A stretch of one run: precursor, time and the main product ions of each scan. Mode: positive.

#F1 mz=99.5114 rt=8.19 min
[99.5124 1.000];[88.0044 0.424]

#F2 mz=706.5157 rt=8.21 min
[706.5221 1.000];[90.9777 0.514];[326.2970 0.465];[637.2358 0.408];[239.2876 0.387];[226.9428 0.380];[702.6166 0.380];[363.8139 0.366];[241.2382 0.359];[307.3221 0.359];[230.0844 0.352];[300.2845 0.352];[419.2526 0.345];[422.3461 0.345]

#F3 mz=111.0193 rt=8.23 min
[99.0093 1.000]

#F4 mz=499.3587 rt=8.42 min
[499.3582 1.000];[497.4670 0.345];[452.2964 0.268];[496.5693 0.241];[394.4072 0.227];[497.4025 0.218];[227.2250 0.200];[363.3088 0.200];[165.0582 0.195];[395.4099 0.191];[194.1633 0.173];[484.3257 0.173];[455.3414 0.141];[480.3961 0.141]

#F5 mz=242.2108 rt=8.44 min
[242.2099 1.000];[198.1853 0.146];[199.1873 0.056];[142.1310 0.050];[85.0401 0.039];[219.1235 0.024];[240.0874 0.011]

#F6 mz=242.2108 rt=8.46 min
[242.2110 1.000];[198.1787 0.606];[106.9484 0.591]

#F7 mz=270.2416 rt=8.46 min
[270.2452 1.000];[237.7767 0.803];[168.0396 0.732];[239.1398 0.691];[80.8686 0.634];[229.8641 0.592];[178.0733 0.577];[252.2577 0.225]

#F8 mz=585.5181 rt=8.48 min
[270.2436 1.000];[298.2741 0.983];[585.5184 0.983];[255.2322 0.498];[582.4438 0.271];[299.2722 0.265];[583.4644 0.251];[338.9390 0.247];[227.2074 0.220];[566.3746 0.220];[480.4419 0.213];[503.9558 0.213];[329.2372 0.192];[254.2510 0.189]

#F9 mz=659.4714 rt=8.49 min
[464.3781 1.000];[284.8109 0.875];[445.1634 0.833];[117.0920 0.781];[657.4163 0.771];[651.4710 0.729];[607.3577 0.719];[233.1704 0.646];[148.0554 0.594];[652.1968 0.583];[654.4987 0.583];[492.3661 0.573];[561.3931 0.542];[177.1091 0.531]

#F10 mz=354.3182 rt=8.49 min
[331.3092 1.000];[101.0513 0.721];[354.3137 0.721];[352.2058 0.619];[315.1993 0.546];[181.9463 0.526];[333.9652 0.526];[135.0833 0.484];[203.0104 0.484];[283.2462 0.484];[287.1002 0.464];[170.0403 0.412];[289.2601 0.381];[332.3125 0.381]

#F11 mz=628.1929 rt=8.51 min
[284.8143 1.000];[223.0658 0.939];[355.0672 0.765];[219.9840 0.713];[443.2361 0.626];[189.1274 0.600];[401.2742 0.583];[451.7648 0.565];[283.2530 0.557];[370.3344 0.557];[281.0523 0.522];[445.1255 0.522];[371.1233 0.513];[184.8999 0.504]

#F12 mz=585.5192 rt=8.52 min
[298.2742 1.000];[270.2422 0.970];[585.5215 0.521];[299.2788 0.301];[255.2279 0.239];[271.2467 0.237];[480.4400 0.216];[227.2029 0.173];[481.4317 0.114];[300.2774 0.109];[337.1918 0.089];[270.2864 0.086];[326.3064 0.085];[299.3308 0.084]

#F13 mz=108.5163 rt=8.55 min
[99.5104 1.000]

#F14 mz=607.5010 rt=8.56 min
[607.5054 1.000];[529.4280 0.486];[464.3670 0.479];[514.7279 0.408];[300.2669 0.366];[298.2757 0.359];[375.1934 0.359];[265.2497 0.352];[132.1041 0.345];[242.2177 0.345];[374.2736 0.345];[326.2930 0.338];[604.3040 0.331];[268.8200 0.324]

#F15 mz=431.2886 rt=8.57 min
[431.2902 1.000];[197.0134 0.138];[200.1679 0.102];[226.9534 0.102];[320.8716 0.100];[239.2381 0.098];[271.2636 0.096];[201.1226 0.090];[236.8946 0.086];[365.9247 0.084];[390.8057 0.077];[153.0484 0.075];[179.0004 0.075];[311.2925 0.075]

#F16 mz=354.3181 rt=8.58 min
[331.3021 1.000];[313.2946 0.335];[119.0729 0.298];[352.2077 0.274];[175.1171 0.254];[145.0997 0.242];[312.3291 0.234];[332.3009 0.234];[117.0704 0.230];[213.1423 0.214];[333.3150 0.210];[191.1723 0.202];[129.0690 0.181];[99.0607 0.177]

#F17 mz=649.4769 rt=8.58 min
[647.5036 1.000];[472.6590 0.985];[430.2858 0.922];[409.1815 0.859];[496.2864 0.828];[591.4904 0.797];[205.1061 0.781];[339.2720 0.781];[139.0550 0.766];[258.9448 0.766];[419.8303 0.766];[364.2306 0.750];[298.2722 0.703];[338.1158 0.703]

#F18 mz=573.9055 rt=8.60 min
[254.1465 1.000];[253.9088 0.841];[124.0838 0.817];[99.1182 0.792];[250.1091 0.768];[336.9271 0.695];[562.9146 0.695];[571.4286 0.683];[115.9568 0.671];[437.2670 0.671];[563.3980 0.659];[329.1832 0.646];[565.3864 0.646];[184.8918 0.634]

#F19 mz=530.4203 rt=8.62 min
[530.4169 1.000];[298.1639 0.523];[521.8704 0.426];[408.7961 0.260];[254.1497 0.251];[284.8311 0.251];[133.0840 0.247];[89.0595 0.226];[256.9177 0.221];[144.0719 0.217];[521.3710 0.217];[320.1779 0.213];[393.8697 0.208];[435.0418 0.208]

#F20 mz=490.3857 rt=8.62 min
[186.1472 1.000];[490.3847 0.861];[325.8087 0.335];[216.9224 0.317];[250.8013 0.313];[352.3366 0.304];[208.8876 0.248];[158.9580 0.239];[387.8132 0.230];[487.3153 0.226];[349.1942 0.213];[379.8135 0.209];[382.8065 0.209];[288.8074 0.200]

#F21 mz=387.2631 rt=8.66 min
[387.2624 1.000];[380.8368 0.188];[135.9731 0.172];[149.1313 0.172];[342.7782 0.172];[340.1039 0.152];[320.8703 0.142];[325.8157 0.136];[102.0510 0.133];[161.9672 0.123];[385.3037 0.123];[251.9043 0.120];[148.0626 0.113];[269.9230 0.107]

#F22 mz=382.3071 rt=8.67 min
[169.0609 1.000];[341.2471 0.586];[365.2788 0.570];[366.2825 0.562];[162.9047 0.469];[243.2151 0.445];[107.0266 0.422];[151.0506 0.391];[170.0636 0.391];[193.0075 0.383];[380.2550 0.359];[89.0575 0.352];[256.9940 0.344];[107.0431 0.320]

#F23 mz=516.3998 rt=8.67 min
[516.4009 1.000];[214.1793 0.459];[350.3068 0.353];[351.3019 0.240];[215.1872 0.135];[170.1604 0.106];[122.0570 0.098];[469.8411 0.094];[350.9086 0.088];[494.8483 0.085];[174.0166 0.081];[216.1753 0.079];[295.1459 0.079];[191.1669 0.078]

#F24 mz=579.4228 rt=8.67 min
[579.4236 1.000];[180.8699 0.187];[537.4347 0.173];[185.1757 0.168];[158.8677 0.159];[306.9003 0.151];[457.0364 0.148];[540.1758 0.146];[168.0294 0.143];[316.2838 0.140];[208.9162 0.132];[239.1644 0.129];[239.2290 0.124];[538.2692 0.124]

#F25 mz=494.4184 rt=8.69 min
[255.2335 1.000];[350.3008 0.992];[254.2565 0.932];[214.1801 0.841];[316.2980 0.629];[97.1018 0.515];[226.2167 0.492];[227.2028 0.470];[392.2261 0.462];[336.8051 0.455];[88.0753 0.447];[130.0490 0.447];[232.1910 0.424];[270.2457 0.424]

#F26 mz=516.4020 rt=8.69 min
[516.3985 1.000];[350.3080 0.780];[214.1784 0.561];[124.0861 0.375];[400.2633 0.307];[183.1739 0.298];[270.2362 0.283];[347.7430 0.273];[171.1387 0.268];[189.0208 0.263];[318.8027 0.234];[420.3727 0.234];[470.6734 0.234];[133.0840 0.224]

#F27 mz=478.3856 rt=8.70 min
[478.3847 1.000];[270.2376 0.632];[256.2260 0.515];[242.2104 0.275];[475.4295 0.267];[285.2654 0.216];[284.2567 0.211];[212.9788 0.197];[299.0662 0.184];[462.3006 0.184];[257.2264 0.176];[301.0704 0.176];[254.0609 0.168];[324.8549 0.163]

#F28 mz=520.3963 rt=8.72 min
[520.3965 1.000];[352.2011 0.059];[400.4260 0.049];[249.0756 0.047];[125.1353 0.046];[106.0887 0.042];[421.2531 0.039];[118.0858 0.038];[295.2756 0.035];[517.4120 0.034];[341.2669 0.033];[383.2730 0.033];[501.4460 0.033];[417.2477 0.031]

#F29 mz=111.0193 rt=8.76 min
[109.0226 1.000];[100.0586 0.300];[108.8836 0.157]

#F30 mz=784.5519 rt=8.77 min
[784.5535 1.000];[556.3879 0.329];[423.1611 0.256];[474.3434 0.256];[251.1288 0.248];[139.0246 0.229];[185.8906 0.229];[369.7952 0.221];[617.4974 0.213];[519.4750 0.209];[282.8984 0.198];[781.9869 0.190];[147.1135 0.182];[345.7698 0.182]

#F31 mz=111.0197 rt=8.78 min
[98.0130 1.000];[88.0026 0.822];[97.0084 0.712];[100.0149 0.671];[108.9376 0.137]

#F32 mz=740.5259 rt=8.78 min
[740.5262 1.000];[558.3627 0.153];[513.3348 0.124];[99.1143 0.122];[512.3566 0.112];[90.9739 0.103];[177.1145 0.103];[158.0745 0.100];[301.1396 0.098];[411.3082 0.094];[513.3514 0.094];[215.1254 0.091];[673.0246 0.089];[522.6429 0.088]

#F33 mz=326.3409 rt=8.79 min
[326.3385 1.000];[284.2981 0.822];[116.0811 0.357];[245.8734 0.330];[280.9192 0.319];[286.2901 0.313];[261.9128 0.308];[285.9126 0.308];[314.3354 0.308];[220.8667 0.292];[285.2975 0.292];[158.9617 0.281];[234.8979 0.265];[261.8913 0.265]

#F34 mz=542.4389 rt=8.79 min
[342.2688 1.000];[432.6692 0.600];[542.4392 0.582];[270.2434 0.545];[102.0150 0.536];[540.4096 0.527];[102.0548 0.518];[227.1986 0.518];[312.2101 0.500];[312.2382 0.500];[248.8783 0.491];[190.9033 0.473];[303.8226 0.473];[284.8077 0.464]

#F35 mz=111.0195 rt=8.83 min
[101.0095 1.000];[97.0039 0.744];[88.0045 0.695];[79.9951 0.658];[111.0183 0.598];[100.0089 0.573];[88.9995 0.561]

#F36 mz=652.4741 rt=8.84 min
[652.4749 1.000];[425.2867 0.187];[632.4972 0.164];[418.2600 0.117];[560.6507 0.113];[498.7659 0.110];[252.8773 0.108];[283.2557 0.108];[378.3350 0.106];[270.2401 0.102];[341.2718 0.098];[616.4954 0.098];[637.2860 0.095];[261.1316 0.093]

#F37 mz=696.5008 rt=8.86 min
[696.5030 1.000];[645.7706 0.452];[184.8919 0.416];[311.2966 0.385];[201.8566 0.343];[694.4883 0.337];[527.3073 0.319];[468.7347 0.313];[514.3408 0.307];[89.0595 0.301];[416.7286 0.295];[693.1581 0.295];[316.1921 0.289];[551.5138 0.289]

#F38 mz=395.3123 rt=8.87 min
[395.3131 1.000];[173.1523 0.102];[216.9896 0.099];[117.0382 0.098];[242.1065 0.095];[362.1773 0.087];[373.6587 0.084];[393.3089 0.082];[393.1477 0.076];[162.0052 0.074];[226.9595 0.071];[358.8141 0.067];[297.2398 0.065];[313.7890 0.057]

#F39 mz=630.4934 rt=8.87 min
[612.4855 1.000];[630.4868 0.659];[228.2040 0.520];[128.0712 0.504];[158.9654 0.504];[320.2915 0.488];[356.1792 0.488];[491.3388 0.465];[497.8335 0.442];[356.2397 0.434];[521.7065 0.434];[526.3165 0.434];[568.3539 0.434];[130.0479 0.426]

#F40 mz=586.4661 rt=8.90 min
[586.4630 1.000];[130.0484 0.912];[183.1750 0.246];[312.2155 0.215];[404.3008 0.212];[257.2507 0.210];[568.4601 0.179];[95.0925 0.176];[107.0706 0.166];[358.2933 0.166];[480.4341 0.161];[270.2448 0.158];[311.2938 0.158];[569.4589 0.153]

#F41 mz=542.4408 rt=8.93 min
[130.0495 1.000];[542.4411 0.317];[255.2330 0.222];[489.8904 0.184];[254.8315 0.164];[270.2488 0.156];[227.2068 0.153];[297.2606 0.136];[498.8723 0.123];[258.1140 0.121];[282.3003 0.119];[315.2736 0.119];[215.1108 0.114];[360.2581 0.108]

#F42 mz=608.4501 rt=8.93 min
[270.2417 1.000];[492.4127 0.608];[142.1005 0.500];[605.4263 0.487];[240.0355 0.481];[219.0239 0.443];[386.3191 0.443];[606.4392 0.399];[141.1093 0.392];[226.2138 0.380];[492.4440 0.373];[140.1144 0.361];[139.0880 0.342];[140.0956 0.342]

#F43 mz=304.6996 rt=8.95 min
[183.1746 1.000];[161.9826 0.849];[95.0843 0.776];[159.9872 0.737];[185.9667 0.631];[205.9957 0.619];[178.0035 0.493];[109.0642 0.467];[99.1194 0.428];[293.6896 0.421];[234.0578 0.408];[109.1019 0.401];[202.1108 0.401];[155.1433 0.388]

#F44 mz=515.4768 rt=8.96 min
[270.2427 1.000];[470.4190 0.435];[498.3857 0.225];[288.2549 0.211];[471.4216 0.197];[271.2474 0.178];[242.2138 0.162];[298.2755 0.140];[299.2742 0.121];[226.2134 0.118];[106.0950 0.100];[498.9186 0.090];[498.8841 0.089];[227.2009 0.088]

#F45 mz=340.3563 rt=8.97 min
[340.3545 1.000];[240.2356 0.244];[196.1019 0.231];[316.1597 0.209];[338.3533 0.184];[338.3863 0.179];[158.1492 0.154];[242.9422 0.128];[298.1451 0.103];[158.1667 0.077];[163.0670 0.056];[252.2923 0.051]

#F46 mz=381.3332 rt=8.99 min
[381.3315 1.000];[210.1186 0.192];[177.1299 0.158];[213.1524 0.152];[363.3087 0.143];[327.1945 0.132];[364.3933 0.126];[179.9776 0.120];[365.3160 0.120];[325.0799 0.115];[249.1474 0.109];[360.1780 0.095];[365.2818 0.089];[149.9625 0.083]

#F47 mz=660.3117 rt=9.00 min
[492.3982 1.000];[270.2430 0.622];[214.1751 0.404];[493.4054 0.289];[236.9065 0.269];[190.0971 0.215];[298.2707 0.205];[494.3257 0.196];[643.5831 0.196];[327.3173 0.183];[215.1788 0.179];[470.4178 0.173];[556.4346 0.173];[584.4659 0.173]

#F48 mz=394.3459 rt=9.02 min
[394.3457 1.000];[329.8146 0.240];[322.2585 0.210];[252.8770 0.207];[251.1696 0.200];[337.8564 0.197];[372.9749 0.187];[346.7981 0.173];[375.3090 0.170];[158.9629 0.160];[355.1443 0.157];[180.0019 0.153];[226.9456 0.153];[357.2304 0.130]

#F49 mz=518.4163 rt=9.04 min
[352.3206 1.000];[518.4151 0.953];[214.1779 0.666];[353.3191 0.369];[354.3233 0.127];[190.8987 0.115];[390.7432 0.112];[215.1823 0.101];[353.3934 0.098];[516.3568 0.098];[194.9458 0.088];[470.1431 0.088];[290.8211 0.082];[280.8925 0.080]

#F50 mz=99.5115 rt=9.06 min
[99.5106 1.000];[94.5661 0.432];[97.0197 0.090]

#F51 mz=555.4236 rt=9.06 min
[555.4230 1.000];[352.8110 0.099];[553.3318 0.092];[342.7751 0.086];[491.7672 0.083];[119.9621 0.076];[173.0976 0.072];[507.9857 0.072];[191.9046 0.070];[419.8068 0.068];[494.1595 0.068];[405.2910 0.067];[220.8564 0.064];[261.9998 0.064]

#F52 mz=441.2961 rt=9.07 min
[441.2982 1.000];[375.8568 0.393];[125.0381 0.387];[226.9472 0.330];[107.9649 0.309];[233.9151 0.309];[139.1069 0.288];[387.1249 0.288];[439.4570 0.272];[302.8257 0.267];[145.1178 0.257];[393.2194 0.236];[206.8928 0.220];[315.1432 0.220]

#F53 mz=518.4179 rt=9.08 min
[518.4180 1.000];[214.1789 0.550];[352.3231 0.185];[215.1841 0.115];[353.3239 0.088];[190.8996 0.061];[290.8281 0.044];[103.0497 0.043];[335.1765 0.042];[263.9987 0.042];[107.9708 0.040];[314.8539 0.039];[308.2900 0.039];[516.3851 0.039]

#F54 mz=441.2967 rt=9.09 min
[441.3022 1.000];[403.3002 0.185];[189.0128 0.169];[173.1525 0.145];[240.2297 0.145];[351.3375 0.145];[316.7546 0.134];[158.9606 0.132];[258.2452 0.126];[270.2403 0.126];[191.9018 0.121];[242.2103 0.110];[387.1248 0.110];[398.7498 0.102]

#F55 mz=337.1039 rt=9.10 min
[337.1001 1.000];[190.9171 0.742];[227.1928 0.697];[206.1870 0.596];[88.9995 0.562];[101.0575 0.562];[268.8531 0.528];[319.2853 0.528];[89.0576 0.506];[111.0770 0.494];[211.9764 0.483];[298.1286 0.337];[168.0373 0.236];[104.9962 0.067]

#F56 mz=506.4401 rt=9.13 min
[171.1379 1.000];[489.8090 0.174];[458.3298 0.160];[373.2326 0.157];[369.2566 0.152];[381.3261 0.152];[290.8144 0.148];[415.8079 0.138];[358.7505 0.133];[381.8076 0.124];[172.1517 0.117];[309.1196 0.117];[378.8108 0.117];[352.8033 0.109]

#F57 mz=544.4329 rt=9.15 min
[544.4324 1.000];[350.3049 0.537];[242.2103 0.390];[351.3107 0.133];[542.4781 0.118];[227.2004 0.059];[243.2097 0.058];[255.2293 0.057];[283.2799 0.055];[352.3148 0.045];[540.5969 0.037];[238.2187 0.036];[514.3950 0.036];[542.6604 0.035]

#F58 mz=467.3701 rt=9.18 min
[467.3727 1.000];[270.2456 0.080];[163.1131 0.079];[284.8261 0.077];[184.8876 0.073];[190.9034 0.064];[392.8330 0.061];[302.8325 0.060];[285.6842 0.059];[227.1928 0.058];[452.4162 0.057];[465.3709 0.054];[171.1392 0.053];[352.8125 0.052]

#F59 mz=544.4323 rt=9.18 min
[542.4820 1.000];[227.1997 0.634];[350.3006 0.450];[255.2322 0.441];[544.4318 0.337];[150.0263 0.322];[273.9063 0.307];[193.0105 0.297];[541.6978 0.282];[155.1414 0.248];[395.8492 0.248];[306.2820 0.243];[227.8825 0.238];[298.2715 0.238]

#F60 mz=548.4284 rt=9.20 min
[548.4307 1.000];[545.4013 0.233];[482.6969 0.196];[288.2505 0.184];[186.9278 0.179];[182.8756 0.173];[504.8720 0.173];[537.0118 0.173];[527.9882 0.167];[227.1976 0.164];[270.2355 0.161];[279.0965 0.161];[117.9629 0.158];[456.7781 0.158]

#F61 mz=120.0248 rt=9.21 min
[108.5175 1.000];[117.5240 0.661];[99.5106 0.589];[99.0214 0.562];[97.0088 0.536];[109.5195 0.518]

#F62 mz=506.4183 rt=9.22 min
[506.4165 1.000];[298.2657 0.338];[284.2593 0.298];[270.2397 0.296];[257.2267 0.176];[271.2433 0.146];[256.2254 0.141];[190.9009 0.129];[298.2882 0.128];[504.3009 0.115];[311.2937 0.112];[151.0950 0.100];[312.3068 0.100];[171.1365 0.099]

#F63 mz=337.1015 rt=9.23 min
[337.1060 1.000];[168.0376 0.429];[107.9648 0.423];[226.2322 0.403];[151.0952 0.396];[114.0893 0.362];[198.1822 0.349];[236.1372 0.335];[294.9111 0.322];[275.8811 0.309];[275.1090 0.295];[201.0894 0.282];[269.8650 0.275];[298.8194 0.275]

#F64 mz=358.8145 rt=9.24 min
[190.9044 1.000];[133.1004 0.363];[279.0370 0.306];[178.0952 0.301];[163.0752 0.295];[148.0558 0.285];[152.0691 0.280];[334.1478 0.270];[334.7076 0.254];[107.9606 0.238];[132.9972 0.192];[184.8842 0.192];[243.8549 0.187];[191.8966 0.176]

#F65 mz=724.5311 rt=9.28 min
[724.5313 1.000];[385.2888 0.280];[342.7740 0.256];[178.9976 0.253];[676.4985 0.225];[211.0448 0.214];[646.5877 0.214];[413.3172 0.204];[208.9130 0.201];[469.3278 0.197];[659.4252 0.197];[704.5187 0.187];[629.5593 0.183];[309.2762 0.180]

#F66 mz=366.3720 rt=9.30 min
[366.3718 1.000];[281.8359 0.484];[349.3498 0.446];[300.9943 0.433];[156.1332 0.408];[109.0986 0.401];[107.9665 0.331];[185.8905 0.331];[268.2564 0.293];[198.1815 0.274];[252.8753 0.274];[117.0855 0.268];[168.1711 0.268];[168.0422 0.261]

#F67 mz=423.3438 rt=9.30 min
[423.3452 1.000];[195.1261 0.082];[202.0117 0.081];[191.0130 0.080];[341.1972 0.078];[216.9222 0.077];[322.3036 0.073];[381.2480 0.070];[196.9855 0.066];[421.3266 0.065];[80.9455 0.062];[406.3594 0.062];[84.0986 0.058];[298.1452 0.058]

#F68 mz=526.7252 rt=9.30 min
[190.8970 1.000];[226.2178 0.714];[254.2481 0.647];[151.0480 0.619];[281.2906 0.571];[99.0706 0.543];[382.3232 0.543];[418.2391 0.543];[185.0620 0.533];[333.0828 0.514];[282.2766 0.505];[297.2894 0.495];[255.2440 0.486];[315.2973 0.476]

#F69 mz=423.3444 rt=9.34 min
[423.3442 1.000];[363.0859 0.161];[421.4499 0.152];[380.3054 0.143];[395.2160 0.140];[421.2982 0.140];[115.9632 0.135];[252.8802 0.131];[195.1206 0.126];[421.3308 0.121];[310.8203 0.119];[374.6970 0.116];[374.8278 0.114];[183.9388 0.112]

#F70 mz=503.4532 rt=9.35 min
[503.4501 1.000];[501.3588 0.311];[90.9739 0.307];[107.9665 0.284];[226.9468 0.280];[427.2563 0.280];[315.2310 0.262];[241.9055 0.253];[252.8771 0.249];[184.8866 0.244];[369.8142 0.240];[162.9098 0.218];[378.7988 0.204];[395.3385 0.204]

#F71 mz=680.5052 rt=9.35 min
[680.5039 1.000];[425.2865 0.183];[470.3103 0.164];[453.3101 0.144];[498.3380 0.110];[499.3606 0.096];[452.3290 0.094];[426.8290 0.089];[344.7575 0.087];[268.8201 0.085];[417.7393 0.083];[657.6558 0.080];[542.8219 0.078];[190.9064 0.073]

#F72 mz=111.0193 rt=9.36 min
[78.8946 1.000];[100.0148 0.734];[88.0039 0.617];[106.0150 0.542];[92.9470 0.436];[100.1122 0.191];[99.9134 0.170]

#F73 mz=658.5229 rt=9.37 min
[658.5175 1.000];[147.0049 0.623];[346.7759 0.614];[187.0334 0.597];[226.9447 0.562];[433.8398 0.562];[133.0839 0.553];[177.1117 0.553];[95.0847 0.535];[158.9654 0.518];[528.1880 0.500];[309.1402 0.491];[654.5901 0.482];[102.0590 0.474]

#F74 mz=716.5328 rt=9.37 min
[716.5381 1.000];[548.4263 0.385];[714.5386 0.311];[197.9298 0.292];[184.8928 0.209];[380.2201 0.203];[292.2193 0.194];[549.4286 0.194];[543.3917 0.185];[714.7033 0.185];[547.4728 0.182];[89.0594 0.169];[203.1577 0.169];[226.9467 0.169]

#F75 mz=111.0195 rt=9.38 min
[109.0205 1.000];[89.0031 0.293];[97.0069 0.285];[98.0050 0.268];[100.0108 0.252]

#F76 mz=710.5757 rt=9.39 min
[710.5722 1.000];[171.1378 0.738];[608.4260 0.446];[493.6593 0.405];[580.7192 0.344];[648.6424 0.318];[437.9113 0.313];[708.4879 0.282];[380.7513 0.277];[498.8230 0.272];[199.1679 0.267];[366.7772 0.267];[709.0542 0.267];[172.1309 0.256]

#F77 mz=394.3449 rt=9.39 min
[394.3446 1.000];[322.2493 0.106];[323.2627 0.079];[282.2198 0.074];[323.2584 0.057];[142.9358 0.052];[362.6730 0.046];[195.1483 0.044];[150.9503 0.044];[251.1619 0.043];[281.2121 0.043];[158.9602 0.042];[168.0499 0.041];[346.7850 0.040]

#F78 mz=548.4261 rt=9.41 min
[548.4277 1.000];[369.3491 0.294];[453.9518 0.251];[420.8005 0.214];[481.8446 0.214];[216.9265 0.208];[243.9350 0.185];[211.0335 0.182];[366.2584 0.175];[182.8914 0.172];[533.6897 0.165];[501.6733 0.158];[528.9788 0.158];[226.2183 0.155]

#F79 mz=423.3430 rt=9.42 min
[423.3406 1.000];[395.2238 0.452];[376.9014 0.430];[226.9468 0.400];[338.7853 0.400];[90.9776 0.385];[185.8906 0.378];[255.2409 0.363];[284.8041 0.333];[307.8867 0.319];[310.8344 0.304];[405.3062 0.304];[242.8463 0.296];[190.9031 0.267]

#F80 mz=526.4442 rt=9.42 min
[130.0489 1.000];[526.4464 0.908];[190.9003 0.877];[458.7508 0.569];[147.0098 0.485];[270.2333 0.485];[186.8867 0.469];[298.2346 0.454];[165.1632 0.438];[524.3026 0.423];[312.2447 0.415];[326.2608 0.415];[352.3438 0.415];[524.1797 0.415]

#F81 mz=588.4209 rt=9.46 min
[520.4314 1.000];[270.2420 0.517];[298.2707 0.469];[521.4354 0.419];[299.2776 0.353];[425.8526 0.225];[326.3008 0.217];[478.8085 0.186];[177.1331 0.169];[184.8866 0.164];[320.2742 0.164];[480.4237 0.164];[136.0730 0.161];[520.4984 0.161]

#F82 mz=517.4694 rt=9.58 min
[517.4698 1.000];[270.2429 0.938];[214.1799 0.493];[298.2722 0.211];[107.0679 0.185];[299.2759 0.182];[326.3004 0.174];[395.2243 0.171];[183.0530 0.165];[352.7996 0.160];[290.8204 0.154];[352.3143 0.154];[306.9006 0.151];[310.3057 0.148]

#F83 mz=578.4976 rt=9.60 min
[171.1370 1.000];[578.5007 0.399];[322.1090 0.189];[305.0402 0.179];[240.9111 0.176];[199.1654 0.173];[575.3859 0.173];[168.0502 0.170];[520.4501 0.170];[575.4787 0.170];[190.9034 0.160];[80.9456 0.157];[576.5262 0.157];[184.0064 0.154]

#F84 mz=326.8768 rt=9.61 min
[261.8871 1.000];[316.6944 0.559];[104.0045 0.551];[158.9625 0.500];[263.8856 0.500];[269.9200 0.491];[325.2739 0.483];[120.9833 0.466];[90.9758 0.449];[199.1654 0.449];[168.9896 0.432];[233.8969 0.432];[230.8662 0.415];[279.2391 0.407]

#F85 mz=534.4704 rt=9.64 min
[199.1674 1.000];[534.4715 0.153];[200.1706 0.111];[517.4385 0.065]

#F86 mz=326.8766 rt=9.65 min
[158.9622 1.000];[90.9741 0.731];[247.8879 0.409];[279.9047 0.409];[80.9419 0.368];[212.8800 0.339];[325.2775 0.339];[220.8664 0.322];[261.8990 0.322];[263.8919 0.322];[325.3277 0.304];[233.8955 0.298];[243.9162 0.298];[258.8904 0.281]

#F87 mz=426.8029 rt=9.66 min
[90.9757 1.000];[312.8317 0.587];[325.3205 0.512];[257.9253 0.496];[383.8220 0.471];[300.9391 0.446];[356.1227 0.430];[244.8859 0.421];[175.1329 0.405];[264.9519 0.397];[80.9455 0.372];[284.8073 0.372];[190.0415 0.355];[324.3232 0.347]

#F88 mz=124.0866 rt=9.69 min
[124.0869 1.000];[102.9329 0.065]

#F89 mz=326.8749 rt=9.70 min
[158.9638 1.000];[90.9761 0.745];[261.8895 0.621];[271.0845 0.422];[263.8796 0.404];[117.0881 0.397];[202.0688 0.397];[250.8963 0.360];[325.2356 0.342];[85.0991 0.335];[151.9834 0.329];[260.9073 0.329];[173.1554 0.298];[75.9821 0.273]

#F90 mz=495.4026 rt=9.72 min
[495.4032 1.000];[158.9631 0.198];[270.2439 0.154];[493.8454 0.067];[226.9590 0.064];[371.7132 0.064];[154.1598 0.062];[268.2633 0.062];[190.0171 0.061];[481.3259 0.061];[480.5237 0.059];[298.2793 0.058];[322.8730 0.057];[195.9770 0.056]

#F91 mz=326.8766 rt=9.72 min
[158.9605 1.000];[90.9763 0.831];[116.9889 0.402];[286.9085 0.259];[261.8764 0.254];[226.9859 0.250];[188.8706 0.232];[256.9018 0.232];[325.2457 0.232];[243.8886 0.228];[262.8885 0.210];[284.8983 0.210];[159.9723 0.205];[267.1443 0.205]

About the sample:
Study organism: Homo sapiens
Instrument: maXis
Study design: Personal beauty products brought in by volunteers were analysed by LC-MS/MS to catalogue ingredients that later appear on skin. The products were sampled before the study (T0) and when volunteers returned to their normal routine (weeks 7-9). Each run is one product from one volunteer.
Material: personal beauty product
Method: UPLC-Q-TOF maXis positive mode
Data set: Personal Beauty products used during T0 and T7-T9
